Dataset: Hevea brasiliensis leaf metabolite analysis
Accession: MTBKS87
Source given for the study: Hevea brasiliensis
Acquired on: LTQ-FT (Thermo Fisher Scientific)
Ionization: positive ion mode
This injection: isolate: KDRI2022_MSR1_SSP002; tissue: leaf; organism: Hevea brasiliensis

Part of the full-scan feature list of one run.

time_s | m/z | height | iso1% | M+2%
393 | 1391.454 | 2.1e4 | - | -
393 | 245.076 | 2.1e4 | - | -
393 | 353.611 | 1.4e4 | - | -
393 | 1217.387 | 1.3e4 | - | -
393 | 244.088 | 1.1e4 | - | -
393 | 704.181 | 9.8e3 | - | -
393 | 587.170 | 9.8e3 | - | -
393 | 875.756 | 8.2e3 | - | -
393 | 234.085 | 6.4e3 | - | -
393 | 353.615 | 6.0e3 | - | -
395 | 235.177 | 2.4e4 | - | -
395 | 362.097 | 2.2e4 | - | -
395 | 707.239 | 1.8e4 | - | -
395 | 353.612 | 1.3e4 | - | -
395 | 875.222 | 1.3e4 | - | -
395 | 249.206 | 1.0e4 | - | -
395 | 704.202 | 9.6e3 | - | -
395 | 293.597 | 9.5e3 | - | -
395 | 1049.266 | 8.8e3 | - | -
395 | 929.309 | 7.6e3 | - | -
397 | 374.166 | 1.5e4 | - | -
399 | 502.153 | 2.7e4 | - | -
399 | 600.225 | 1.9e4 | - | -
399 | 365.110 | 1.7e4 | - | -
399 | 293.105 | 1.5e4 | - | -
399 | 587.203 | 1.5e4 | - | -
399 | 928.270 | 1.4e4 | 45 | -
399 | 966.274 | 1.1e4 | - | -
399 | 293.108 | 8.6e3 | - | -
399 | 746.293 | 6.7e3 | 50 | -
401 | 746.330 | 3.0e4 | 42 | -
401 | 608.191 | 2.4e4 | - | -
401 | 275.097 | 1.5e4 | - | -
401 | 377.041 | 1.3e4 | - | -
401 | 515.083 | 9.4e3 | - | -
403 | 744.084 | 8.5e3 | - | -
403 | 716.202 | 7.5e3 | - | -
403 | 746.316 | 6.5e3 | - | -
405 | 542.219 | 1.2e4 | - | -
405 | 837.250 | 1.1e4 | - | -
407 | 517.224 | 2.7e4 | - | -
407 | 321.116 | 1.9e4 | - | -
407 | 663.232 | 1.4e4 | - | -
407 | 366.110 | 1.3e4 | - | -
407 | 693.243 | 1.2e4 | - | -
407 | 316.160 | 1.1e4 | - | -
407 | 511.106 | 9.2e3 | - | -
407 | 832.294 | 8.4e3 | - | -
409 | 351.126 | 3.2e4 | - | -
409 | 346.171 | 2.7e4 | - | -
409 | 647.251 | 2.1e4 | - | -
409 | 487.058 | 2.0e4 | 24 | -
409 | 249.206 | 1.3e4 | - | -
409 | 271.188 | 8.4e3 | - | -
409 | 415.092 | 8.2e3 | - | -
409 | 591.144 | 7.8e3 | - | -
411 | 247.042 | 2.9e4 | - | -
411 | 356.060 | 1.8e4 | - | -
411 | 584.204 | 1.4e4 | - | -
411 | 611.141 | 1.1e4 | - | -
411 | 589.150 | 8.9e3 | - | -
411 | 247.041 | 7.8e3 | - | -
411 | 821.407 | 6.9e3 | - | -
411 | 351.118 | 6.0e3 | - | -
411 | 346.163 | 5.6e3 | - | -
411 | 359.744 | 5.4e3 | - | -
412 | 527.159 | 3.4e4 | - | -
412 | 522.203 | 1.9e4 | - | -
412 | 493.078 | 1.7e4 | - | -
412 | 468.087 | 1.5e4 | - | -
412 | 527.119 | 1.3e4 | - | -
412 | 471.090 | 1.0e4 | - | -
412 | 247.038 | 1.0e4 | - | -
412 | 711.114 | 9.8e3 | - | -
412 | 466.141 | 9.4e3 | - | -
412 | 589.136 | 7.6e3 | - | -
412 | 575.180 | 7.2e3 | - | -
412 | 487.045 | 6.9e3 | - | -
412 | 815.199 | 6.3e3 | - | -
412 | 242.083 | 6.0e3 | - | -
414 | 473.082 | 3.0e4 | - | -
414 | 379.039 | 1.6e4 | - | -
414 | 233.059 | 6.1e3 | - | -
415 | 335.095 | 1.1e4 | - | -
415 | 311.995 | 9.7e3 | - | -
415 | 266.233 | 9.0e3 | - | -
415 | 304.634 | 6.2e3 | - | -
415 | 344.155 | 6.1e3 | - | -
415 | 612.209 | 5.6e3 | - | -
415 | 349.110 | 5.3e3 | - | -
417 | 235.177 | 2.6e4 | - | -
417 | 271.188 | 1.2e4 | - | -
417 | 469.354 | 1.1e4 | - | -
417 | 495.116 | 1.1e4 | - | -
417 | 610.275 | 1.0e4 | - | -
417 | 443.071 | 8.8e3 | - | -
418 | 330.140 | 1.2e4 | - | -
418 | 984.304 | 6.3e3 | - | -
418 | 540.612 | 5.8e3 | 76 | -
420 | 321.115 | 2.5e4 | - | -
420 | 492.189 | 1.9e4 | - | -
420 | 335.095 | 1.2e4 | - | -
420 | 311.995 | 1.1e4 | - | -
421 | 475.166 | 3.1e4 | - | -
421 | 235.177 | 2.7e4 | - | -
421 | 497.131 | 2.0e4 | - | -
421 | 271.188 | 1.3e4 | - | -
421 | 492.177 | 1.1e4 | - | -
426 | 607.208 | 2.9e4 | - | -
426 | 321.109 | 2.3e4 | - | -
426 | 667.140 | 1.9e4 | 24 | -
426 | 607.265 | 1.4e4 | - | -
426 | 316.153 | 1.3e4 | - | -
426 | 316.158 | 1.1e4 | - | -
426 | 304.641 | 1.1e4 | 58 | -
426 | 323.097 | 6.7e3 | - | -
426 | 1123.598 | 6.1e3 | - | -
428 | 291.126 | 2.6e4 | - | -
428 | 622.219 | 1.6e4 | - | -
428 | 377.048 | 1.3e4 | - | -
428 | 349.111 | 1.2e4 | - | -
428 | 627.165 | 8.8e3 | - | -
430 | 307.083 | 2.1e4 | - | -
430 | 332.126 | 1.8e4 | - | -
430 | 291.124 | 1.4e4 | - | -
430 | 428.037 | 1.0e4 | - | -
430 | 377.037 | 5.7e3 | - | -
431 | 630.181 | 3.3e4 | - | -
431 | 646.177 | 3.0e4 | - | -
431 | 590.186 | 2.1e4 | - | -
431 | 379.039 | 1.2e4 | - | -
431 | 646.149 | 6.2e3 | - | -
433 | 380.032 | 3.0e4 | - | -
433 | 365.105 | 1.0e4 | - | -
433 | 359.742 | 8.3e3 | - | -
433 | 223.437 | 5.6e3 | - | -
434 | 309.999 | 2.9e4 | - | -
434 | 330.073 | 2.7e4 | - | -
434 | 637.157 | 1.9e4 | - | -
434 | 615.165 | 7.1e3 | - | -
435 | 441.018 | 9.6e3 | - | -
435 | 615.150 | 9.1e3 | - | -
435 | 539.571 | 6.0e3 | - | -
437 | 309.088 | 1.8e4 | - | -
437 | 480.060 | 1.6e4 | - | -
437 | 501.076 | 1.6e4 | - | -
437 | 653.122 | 1.3e4 | - | -
437 | 650.208 | 1.3e4 | - | -
437 | 483.029 | 1.0e4 | - | -
437 | 304.641 | 9.3e3 | - | -
437 | 308.080 | 9.1e3 | - | -
437 | 381.036 | 8.2e3 | - | -
437 | 659.139 | 7.4e3 | - | -
437 | 540.612 | 6.6e3 | 70 | -
437 | 309.004 | 5.9e3 | - | -
439 | 311.995 | 1.1e4 | - | -
442 | 271.188 | 7.2e3 | - | -
443 | 609.272 | 2.8e4 | 47 | -
443 | 311.995 | 1.5e4 | - | -
443 | 236.184 | 9.2e3 | - | -
443 | 457.050 | 7.5e3 | - | -
443 | 364.055 | 7.3e3 | - | -
443 | 304.634 | 6.3e3 | - | -
444 | 304.641 | 9.8e3 | - | -
444 | 360.150 | 8.4e3 | - | -
447 | 377.041 | 2.0e4 | 12 | -
449 | 365.106 | 1.3e4 | - | -
449 | 364.055 | 8.2e3 | - | -
450 | 376.029 | 2.6e4 | - | -
450 | 457.050 | 9.4e3 | - | -
453 | 306.997 | 1.2e4 | - | -
453 | 463.001 | 9.3e3 | - | -
453 | 364.055 | 6.9e3 | - | -
455 | 308.091 | 2.6e4 | - | -
455 | 379.039 | 1.7e4 | - | -
455 | 348.024 | 1.1e4 | - | -
459 | 553.261 | 9.4e3 | 79 | -
459 | 765.285 | 5.6e3 | - | -
461 | 377.042 | 2.4e4 | - | -
462 | 378.026 | 2.1e4 | - | -
462 | 378.032 | 1.8e4 | - | -
462 | 379.039 | 1.7e4 | - | -
462 | 625.276 | 1.3e4 | - | -
462 | 249.206 | 1.2e4 | - | -
462 | 365.105 | 9.8e3 | - | -
462 | 266.233 | 7.6e3 | - | -
462 | 484.983 | 6.7e3 | - | -
462 | 480.030 | 6.3e3 | - | -
464 | 822.409 | 5.5e3 | - | -
467 | 311.001 | 5.3e3 | - | -
470 | 311.995 | 1.1e4 | - | -
470 | 294.264 | 5.8e3 | - | -
470 | 405.208 | 5.4e3 | - | -
471 | 348.024 | 1.1e4 | - | -
471 | 483.029 | 9.6e3 | - | -
474 | 307.994 | 1.1e4 | - | -
474 | 505.011 | 7.2e3 | - | -
476 | 311.995 | 1.2e4 | - | -
476 | 236.184 | 1.1e4 | - | -
476 | 306.997 | 1.0e4 | - | -
